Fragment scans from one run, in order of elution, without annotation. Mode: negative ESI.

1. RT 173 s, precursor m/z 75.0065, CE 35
50.112:7 53.589:9 59.965:11 75.007:100

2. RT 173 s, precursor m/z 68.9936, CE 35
68.012:1 68.994:100

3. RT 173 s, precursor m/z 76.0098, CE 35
50.002:15 59.965:100 59.983:72 65.238:14 73.027:12 76.010:69

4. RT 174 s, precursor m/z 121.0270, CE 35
93.032:100 94.036:5 121.027:47

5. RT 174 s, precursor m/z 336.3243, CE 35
58.028:9 68.993:2 128.033:1 146.043:3 166.991:1 167.995:1 336.324:100

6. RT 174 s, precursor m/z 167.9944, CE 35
68.994:100 69.997:3

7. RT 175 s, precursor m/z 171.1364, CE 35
78.957:3 96.957:1 103.048:1 127.074:6 171.137:100

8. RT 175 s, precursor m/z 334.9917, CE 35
68.994:100 166.991:88 167.994:2

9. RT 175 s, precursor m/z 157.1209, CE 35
72.973:1 90.969:1 97.063:1 113.999:4 157.121:100

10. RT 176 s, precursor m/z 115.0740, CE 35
59.012:2 66.897:1 71.012:11 71.048:1 83.012:22 84.015:1 91.098:1 115.074:100

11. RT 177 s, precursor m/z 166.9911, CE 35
68.994:100 166.991:5

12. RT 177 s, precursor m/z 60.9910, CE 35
60.991:100

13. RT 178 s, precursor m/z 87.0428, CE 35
61.503:1 65.597:1 87.043:100

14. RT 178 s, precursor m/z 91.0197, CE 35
59.965:5 74.989:100 75.960:6 75.988:3 91.020:31

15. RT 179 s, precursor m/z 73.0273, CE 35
57.991:2 73.027:100

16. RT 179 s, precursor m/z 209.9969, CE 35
59.917:37 68.994:100 99.894:49 104.994:45 166.053:98 166.992:94

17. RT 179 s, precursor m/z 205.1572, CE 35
205.118:1 205.157:100

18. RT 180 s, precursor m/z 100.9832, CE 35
56.994:100 60.991:36 61.986:3 62.987:3

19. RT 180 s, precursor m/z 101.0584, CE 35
56.994:24 60.991:9 61.986:1 101.058:100

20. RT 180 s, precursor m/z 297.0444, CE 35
74.988:4 149.007:100 150.007:5 223.027:5 264.982:60 265.982:9 281.013:28 282.013:6 282.992:9 297.044:92

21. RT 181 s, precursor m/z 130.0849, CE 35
85.063:1 88.038:1 115.918:3 130.085:100

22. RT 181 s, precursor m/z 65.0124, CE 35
63.991:1 64.005:1 65.012:100

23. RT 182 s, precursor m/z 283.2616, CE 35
283.262:100 283.327:1

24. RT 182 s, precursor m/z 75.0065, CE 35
56.762:9 59.729:8 59.965:17 62.068:9 64.137:9 75.007:100

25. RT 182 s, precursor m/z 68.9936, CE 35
68.994:100

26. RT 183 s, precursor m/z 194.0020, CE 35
68.993:35 79.955:49 130.990:100 145.896:34 152.929:23 152.994:30 166.992:30

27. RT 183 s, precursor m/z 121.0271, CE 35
93.032:100 94.036:6 121.027:50

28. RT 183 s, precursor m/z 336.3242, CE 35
58.028:9 68.994:5 69.997:1 128.033:1 146.043:3 166.991:3 167.994:2 336.324:100

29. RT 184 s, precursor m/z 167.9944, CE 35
68.994:100 69.997:3

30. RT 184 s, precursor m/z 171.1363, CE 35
78.957:2 96.958:1 103.048:1 127.074:5 171.136:100

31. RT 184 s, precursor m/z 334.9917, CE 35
68.994:98 166.991:100

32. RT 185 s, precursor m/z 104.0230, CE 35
50.997:4 59.012:20 60.007:38 60.973:9 72.991:4 76.950:100 90.969:37 102.114:4 104.023:6

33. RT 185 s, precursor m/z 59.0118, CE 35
57.974:2 59.012:100

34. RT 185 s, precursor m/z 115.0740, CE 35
52.078:1 59.012:1 62.999:1 71.012:11 83.012:26 115.074:100

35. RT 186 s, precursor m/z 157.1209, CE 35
106.881:1 111.911:1 113.999:2 157.121:100

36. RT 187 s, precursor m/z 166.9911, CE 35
68.994:100 166.991:6

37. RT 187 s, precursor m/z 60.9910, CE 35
60.991:100

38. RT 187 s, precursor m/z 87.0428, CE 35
61.949:1 87.043:100

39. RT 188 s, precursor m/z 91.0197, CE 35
59.965:5 74.989:100 75.960:5 75.988:4 91.020:27

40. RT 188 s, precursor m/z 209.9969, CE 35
68.994:100 76.912:12 105.090:14 127.839:17 142.091:12 166.051:15 166.991:62 191.795:12

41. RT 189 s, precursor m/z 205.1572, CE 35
189.126:1 205.157:100

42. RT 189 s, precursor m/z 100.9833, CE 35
56.994:100 60.991:43

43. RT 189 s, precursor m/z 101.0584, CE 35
56.994:26 60.991:10 61.986:1 101.058:100

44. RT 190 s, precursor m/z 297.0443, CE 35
92.999:4 149.007:100 150.007:6 223.026:6 264.982:50 265.982:9 281.014:26 282.014:4 282.992:9 297.044:92

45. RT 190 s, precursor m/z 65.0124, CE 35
63.991:1 64.005:1 65.012:100

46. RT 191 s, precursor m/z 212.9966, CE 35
64.968:30 68.993:100 129.970:15 134.005:23 140.999:22 146.095:26 148.111:70 156.010:21 166.992:63 168.219:15

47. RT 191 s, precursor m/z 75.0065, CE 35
53.143:8 54.208:8 59.965:12 66.252:9 67.927:9 72.535:10 75.007:100

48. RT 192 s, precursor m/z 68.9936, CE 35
68.994:100

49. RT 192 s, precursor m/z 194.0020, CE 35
55.051:12 68.993:66 130.990:100 132.988:16 133.050:15 166.992:13

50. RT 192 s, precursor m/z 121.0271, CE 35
93.032:100 94.036:6 121.027:55

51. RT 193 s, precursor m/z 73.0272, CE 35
54.984:1 55.740:1 73.027:100

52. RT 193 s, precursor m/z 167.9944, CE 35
68.994:100 69.997:3

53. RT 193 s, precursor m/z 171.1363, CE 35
78.957:1 96.958:1 103.048:1 127.074:5 171.136:100

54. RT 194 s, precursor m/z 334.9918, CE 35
68.994:100 166.991:89

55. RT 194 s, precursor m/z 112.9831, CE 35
68.994:100 112.983:6

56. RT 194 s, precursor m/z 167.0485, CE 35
68.994:100

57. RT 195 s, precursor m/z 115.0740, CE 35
59.012:2 68.994:1 71.012:11 83.012:26 99.923:1 115.074:100

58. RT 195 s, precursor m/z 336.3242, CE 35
58.028:10 68.994:22 69.997:4 102.054:1 128.033:2 146.043:5 166.991:11 167.995:9 168.025:1 336.324:100

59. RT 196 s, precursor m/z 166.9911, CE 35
68.994:100 166.991:6

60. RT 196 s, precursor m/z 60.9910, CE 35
60.991:100

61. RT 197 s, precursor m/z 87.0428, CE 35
85.997:5 87.001:2 87.007:6 87.043:100

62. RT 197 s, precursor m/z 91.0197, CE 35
59.965:6 74.989:100 75.960:7 75.988:4 91.020:34

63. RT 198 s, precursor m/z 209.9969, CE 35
53.924:10 68.994:100 126.990:11 166.052:14 166.992:47

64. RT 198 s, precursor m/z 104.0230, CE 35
59.012:5 60.007:11 60.973:10 76.950:100 90.969:4 104.023:4

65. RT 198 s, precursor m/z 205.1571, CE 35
56.994:1 166.052:2 205.157:100

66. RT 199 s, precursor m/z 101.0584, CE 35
56.994:28 60.991:9 61.986:3 75.011:1 101.058:100

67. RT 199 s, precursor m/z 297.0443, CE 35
74.989:3 149.007:97 150.007:6 223.025:6 264.982:54 265.982:10 281.014:25 282.014:7 282.992:8 297.045:100

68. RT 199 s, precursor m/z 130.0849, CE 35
87.043:1 99.006:1 115.918:7 130.085:100

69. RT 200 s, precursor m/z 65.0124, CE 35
63.990:1 64.005:1 65.012:100

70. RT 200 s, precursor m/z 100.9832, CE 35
56.994:100 60.991:38 61.986:3

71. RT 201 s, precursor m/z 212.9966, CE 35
63.960:17 64.968:20 68.994:100 134.004:14 140.999:17 146.094:10 148.111:41 166.991:96

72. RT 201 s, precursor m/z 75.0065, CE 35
59.965:39 60.346:8 68.024:8 75.007:100

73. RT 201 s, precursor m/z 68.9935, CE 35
68.994:100

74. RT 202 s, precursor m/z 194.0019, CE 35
68.993:100 73.078:27 130.991:55 144.010:26 152.995:25

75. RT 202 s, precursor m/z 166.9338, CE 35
68.994:100

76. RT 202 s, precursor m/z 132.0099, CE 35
68.994:3 71.012:6 72.991:3 73.027:2 87.043:3 88.038:8 99.006:6 115.918:100 116.919:8 132.010:40

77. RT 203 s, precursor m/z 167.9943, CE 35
68.994:100 69.997:3

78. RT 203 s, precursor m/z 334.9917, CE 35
68.994:100 166.991:83

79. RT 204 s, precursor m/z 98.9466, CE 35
57.033:2 82.952:2 98.947:100

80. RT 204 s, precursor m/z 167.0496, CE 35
68.994:100

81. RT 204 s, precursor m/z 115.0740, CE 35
59.012:1 71.012:14 72.043:1 75.963:1 83.012:21 84.015:1 99.923:8 115.074:100

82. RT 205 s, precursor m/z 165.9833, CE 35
68.994:100

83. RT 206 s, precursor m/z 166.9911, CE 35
68.994:100 166.991:6

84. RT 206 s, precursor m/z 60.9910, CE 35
57.025:1 60.991:100

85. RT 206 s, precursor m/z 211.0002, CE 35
64.968:13 68.994:100 104.993:4 140.999:4 146.095:8 148.111:11 166.052:11 166.991:57 167.994:5 170.985:3

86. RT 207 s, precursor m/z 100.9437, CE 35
56.994:7 60.991:3 61.986:1 84.949:2 100.944:100

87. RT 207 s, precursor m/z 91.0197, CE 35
58.994:6 59.965:6 63.942:3 64.950:3 74.989:100 75.960:11 75.988:3 91.020:49

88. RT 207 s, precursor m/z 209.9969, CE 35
65.977:10 68.993:100 166.992:52 186.896:14

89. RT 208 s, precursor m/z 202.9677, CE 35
55.955:40 59.935:45 78.024:50 89.973:46 106.033:63 146.043:73 173.091:100 175.943:54

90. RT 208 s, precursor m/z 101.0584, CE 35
56.994:69 60.991:24 61.986:14 84.949:30 101.058:100

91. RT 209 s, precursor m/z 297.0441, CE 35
92.999:4 149.007:100 150.007:8 223.026:8 264.982:58 265.982:7 281.013:28 282.014:6 282.992:11 297.045:90

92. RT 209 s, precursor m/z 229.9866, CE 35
61.986:100 68.993:4 79.955:4 80.963:4 89.004:4 95.914:4 116.069:4 146.043:16 166.052:15 187.107:10

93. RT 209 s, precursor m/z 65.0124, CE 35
63.991:3 64.005:1 64.951:1 65.012:100

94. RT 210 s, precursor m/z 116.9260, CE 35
60.991:10 61.986:1 72.968:5 73.027:4 99.923:17 100.923:2 116.926:100

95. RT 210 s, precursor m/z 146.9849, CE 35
61.986:11 68.994:31 96.988:1 99.923:4 102.054:40 103.057:5 104.060:2 128.033:17 130.039:4 146.985:100

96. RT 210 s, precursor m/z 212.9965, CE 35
68.994:66 71.980:6 73.012:6 134.005:100 149.999:18 166.991:32

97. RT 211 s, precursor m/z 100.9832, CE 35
56.994:100 60.991:41 61.986:26 84.949:41

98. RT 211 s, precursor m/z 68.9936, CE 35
68.994:100

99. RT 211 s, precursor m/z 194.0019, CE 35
63.916:25 66.093:23 68.993:100 130.991:35 166.991:29 177.842:24

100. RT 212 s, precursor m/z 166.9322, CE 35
68.994:100

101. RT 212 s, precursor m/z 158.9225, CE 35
79.955:100 158.922:9

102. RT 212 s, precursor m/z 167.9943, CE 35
68.994:100 69.997:3

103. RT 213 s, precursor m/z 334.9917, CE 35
68.994:75 166.991:100

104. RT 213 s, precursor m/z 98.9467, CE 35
82.952:2 98.947:100

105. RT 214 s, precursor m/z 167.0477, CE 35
68.994:100

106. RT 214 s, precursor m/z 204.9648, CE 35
77.874:53 103.030:54 166.052:100 201.913:49

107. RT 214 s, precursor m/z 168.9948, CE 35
68.994:100 69.997:43

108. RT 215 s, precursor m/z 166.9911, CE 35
68.994:100 166.991:5

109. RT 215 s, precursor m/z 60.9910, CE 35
60.991:100

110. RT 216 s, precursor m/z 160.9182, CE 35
79.955:100 80.955:4 81.951:40 160.918:10

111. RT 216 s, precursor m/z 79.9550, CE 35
78.917:3 79.028:1 79.955:100

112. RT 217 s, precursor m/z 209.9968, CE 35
68.993:100 92.009:24 98.078:24 166.991:59

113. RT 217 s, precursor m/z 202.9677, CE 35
57.153:83 65.965:73 76.963:90 95.224:75 106.252:78 117.018:100

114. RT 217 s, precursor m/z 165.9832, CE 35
68.994:100

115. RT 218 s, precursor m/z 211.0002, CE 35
64.968:8 68.994:100 146.094:2 148.111:5 166.052:7 166.991:52 167.994:6

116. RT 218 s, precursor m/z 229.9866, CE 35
61.986:100 78.096:4 124.929:3 130.085:3 149.999:12 166.052:6 185.055:3

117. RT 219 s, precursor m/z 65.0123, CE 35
63.990:5 64.005:1 65.012:100

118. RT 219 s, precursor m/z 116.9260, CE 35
60.991:6 72.967:2 73.027:3 99.923:18 100.924:2 116.926:100

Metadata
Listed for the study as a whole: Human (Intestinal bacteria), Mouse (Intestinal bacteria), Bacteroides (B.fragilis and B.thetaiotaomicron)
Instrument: Thermo Q-Exactive HF
Method: HILIC-HRMS
Material: microbial cells
Time: 24 h
Treatment: 13C-labelled inulin tracer
Data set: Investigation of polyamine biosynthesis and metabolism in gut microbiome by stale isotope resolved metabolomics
